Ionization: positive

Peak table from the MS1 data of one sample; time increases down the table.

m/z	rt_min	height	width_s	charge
186.982	16.31	2.4e1	6	-
670.628	16.31	2.3e1	8	-
587.532	16.31	2.0e1	5	-
621.605	16.32	3.2e1	5	-
811.510	16.32	1.7e1	5	-
606.602	16.33	7.1e1	45	-
596.615	16.33	4.6e1	11	-
633.604	16.33	2.7e1	4	-
339.350	16.33	2.5e1	6	-
715.204	16.33	2.5e1	12	-
141.002	16.33	2.1e1	4	-
597.611	16.33	2.1e1	5	-
113.018	16.33	1.9e1	18	-
484.486	16.33	1.6e1	6	-
406.334	16.34	4.8e1	13	1
602.578	16.34	2.8e1	5	-
619.609	16.34	2.3e1	6	-
632.611	16.35	4.2e1	2	-
662.662	16.35	3.9e1	11	-
624.648	16.35	3.6e1	11	-
674.658	16.35	2.8e1	3	-
609.626	16.35	2.5e1	9	-
679.457	16.35	1.6e1	5	-
401.296	16.35	3.4e1	3	-
658.627	16.35	3.4e1	13	-
932.612	16.35	2.9e1	8	-
103.959	16.35	2.8e1	20	-
567.579	16.35	2.5e1	4	-
521.484	16.35	2.2e1	7	-
698.658	16.35	2.0e1	4	-
592.584	16.36	6.8e1	11	-
568.592	16.36	5.1e1	4	-
881.622	16.36	4.8e1	5	1
535.500	16.36	2.3e1	5	-
541.565	16.36	1.9e1	5	-
453.792	16.36	1.9e1	7	-
527.542	16.36	1.6e1	5	-
338.347	16.37	6.1e1	17	-
578.569	16.37	6.0e1	37	-
622.633	16.37	5.3e1	14	-
146.985	16.37	4.6e1	24	-
652.664	16.37	3.3e1	5	-
498.509	16.37	2.8e1	7	-
496.484	16.37	2.8e1	4	-
217.112	16.37	2.5e1	4	-
569.588	16.37	1.8e1	4	-
146.983	16.38	4.5e1	9	-
139.991	16.38	4.1e1	12	-
644.611	16.38	3.0e1	3	-
512.520	16.38	3.0e1	9	-
577.561	16.38	2.5e1	3	-
494.463	16.38	1.9e1	6	-
566.566	16.39	6.0e1	7	-
552.555	16.39	5.5e1	29	-
650.662	16.39	4.4e1	9	-
646.629	16.39	4.4e1	12	-
560.509	16.39	2.5e1	8	-
837.602	16.40	7.2e1	3	1
632.623	16.40	4.2e1	4	-
832.651	16.40	3.6e1	3	-
628.583	16.40	3.3e1	4	-
672.656	16.40	2.6e1	9	-
391.292	16.40	2.0e1	6	-
617.589	16.40	1.9e1	4	-
570.449	16.40	1.6e1	4	-
576.558	16.41	4.5e1	5	-
610.631	16.41	3.4e1	11	-
678.681	16.41	2.5e1	5	-
508.493	16.41	2.4e1	12	-
704.718	16.41	2.2e1	12	-
542.561	16.41	2.2e1	8	-
781.561	16.41	2.2e1	4	-
677.690	16.41	1.7e1	3	-
575.544	16.41	1.6e1	7	-
582.592	16.41	4.5e1	4	-
554.568	16.41	4.3e1	11	-
937.605	16.41	3.1e1	4	-
656.617	16.41	2.9e1	5	-
595.604	16.41	2.9e1	4	-
579.571	16.41	2.9e1	4	-
443.337	16.41	2.0e1	4	-
493.356	16.41	1.8e1	4	-
718.718	16.41	1.7e1	4	-
526.442	16.41	1.6e1	4	-
338.350	16.42	5.9e1	5	-
550.541	16.42	5.1e1	18	-
634.635	16.42	4.8e1	10	-
485.396	16.42	2.3e1	7	-
549.527	16.42	1.9e1	3	-
415.305	16.42	1.6e1	5	-
793.569	16.43	7.3e1	2	-
562.534	16.43	4.4e1	6	-
614.564	16.43	3.2e1	3	-
652.680	16.43	2.6e1	8	-
399.312	16.43	2.6e1	4	-
621.420	16.43	1.7e1	5	-
585.504	16.43	1.6e1	7	-
593.588	16.44	3.2e1	12	-
548.523	16.44	3.1e1	7	-
619.598	16.44	2.6e1	10	-
